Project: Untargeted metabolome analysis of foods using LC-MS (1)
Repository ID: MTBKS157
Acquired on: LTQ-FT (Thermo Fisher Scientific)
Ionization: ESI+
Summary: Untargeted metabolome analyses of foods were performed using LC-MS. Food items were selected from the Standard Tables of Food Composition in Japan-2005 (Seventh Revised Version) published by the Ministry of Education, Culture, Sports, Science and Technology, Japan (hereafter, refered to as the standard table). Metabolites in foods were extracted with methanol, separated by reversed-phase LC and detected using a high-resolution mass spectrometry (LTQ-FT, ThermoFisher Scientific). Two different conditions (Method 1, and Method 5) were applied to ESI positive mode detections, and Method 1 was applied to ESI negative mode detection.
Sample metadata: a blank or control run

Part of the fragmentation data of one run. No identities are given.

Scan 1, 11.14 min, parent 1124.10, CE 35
305.55 [98]
426.77 [100]
878.19 [99]

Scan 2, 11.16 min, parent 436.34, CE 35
239.30 [5]
302.30 [4]
390.19 [11]
391.06 [100]
417.89 [5]

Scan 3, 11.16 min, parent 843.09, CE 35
791.06 [32]
806.34 [48]
824.73 [100]

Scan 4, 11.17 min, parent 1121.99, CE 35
744.38 [9]
758.25 [23]
766.17 [22]
778.13 [35]
858.11 [100]
890.88 [17]
990.08 [97]

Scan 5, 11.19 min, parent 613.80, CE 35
357.17 [100]

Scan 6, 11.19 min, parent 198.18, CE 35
68.94 [41]
71.98 [45]
80.90 [43]
83.03 [94]
93.09 [60]
95.00 [56]
97.05 [85]
107.02 [100]
114.00 [51]
120.99 [98]
128.20 [77]
156.77 [69]
163.18 [43]
179.96 [85]

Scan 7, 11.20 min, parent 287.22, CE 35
183.08 [7]
186.95 [7]
189.24 [43]
198.59 [21]
245.83 [37]
259.20 [39]
259.85 [25]
269.28 [100]

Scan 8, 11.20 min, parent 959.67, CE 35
316.04 [100]

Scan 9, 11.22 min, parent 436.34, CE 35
391.03 [100]
394.85 [13]

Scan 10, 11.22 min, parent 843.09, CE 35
348.25 [26]
806.97 [86]
833.63 [100]

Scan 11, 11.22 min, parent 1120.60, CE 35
610.85 [46]
659.18 [77]
989.97 [100]

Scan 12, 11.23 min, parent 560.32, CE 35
384.99 [81]
515.06 [32]
537.85 [100]
550.50 [75]

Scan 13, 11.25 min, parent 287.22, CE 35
98.99 [31]
147.31 [31]
163.24 [20]
195.53 [18]
199.00 [88]
211.20 [20]
215.03 [35]
224.90 [100]
244.35 [45]
245.22 [17]
248.96 [66]
259.01 [21]
269.15 [53]
271.04 [25]

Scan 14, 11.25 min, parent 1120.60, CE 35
645.50 [100]

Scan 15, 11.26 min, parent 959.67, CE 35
485.68 [100]

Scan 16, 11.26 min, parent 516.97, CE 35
506.78 [100]

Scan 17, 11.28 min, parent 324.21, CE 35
268.23 [100]

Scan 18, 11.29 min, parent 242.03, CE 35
155.11 [16]
190.01 [11]
200.95 [100]
221.02 [8]
224.05 [14]

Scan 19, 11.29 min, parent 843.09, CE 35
724.59 [100]

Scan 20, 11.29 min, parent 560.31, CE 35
234.52 [55]
514.08 [18]
542.09 [100]

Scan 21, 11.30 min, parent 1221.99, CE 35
571.17 [11]
666.22 [5]
766.20 [18]
778.06 [14]
876.11 [22]
878.35 [8]
890.21 [8]
891.21 [5]
978.19 [21]
979.36 [14]
989.99 [49]
1090.11 [100]
1090.99 [8]
1221.85 [58]

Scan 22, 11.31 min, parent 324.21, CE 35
268.13 [100]

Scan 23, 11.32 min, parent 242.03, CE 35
196.17 [15]
200.86 [100]
224.29 [14]

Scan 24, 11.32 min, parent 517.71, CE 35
439.80 [100]
449.46 [71]

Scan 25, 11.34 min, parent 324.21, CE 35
212.15 [5]
268.15 [100]

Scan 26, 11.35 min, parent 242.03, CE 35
185.16 [5]
195.97 [5]
200.89 [100]
210.17 [6]
214.08 [6]
223.30 [8]
224.27 [12]

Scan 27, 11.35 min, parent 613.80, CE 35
188.77 [47]
236.09 [95]
594.36 [100]

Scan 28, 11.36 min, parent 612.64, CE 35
595.52 [75]
599.20 [100]
603.06 [94]

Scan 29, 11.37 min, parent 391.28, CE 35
148.94 [93]
149.97 [100]
261.13 [31]
279.99 [36]
342.97 [61]
372.23 [71]
374.62 [31]

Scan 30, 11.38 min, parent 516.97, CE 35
203.99 [50]
475.41 [100]
508.22 [68]
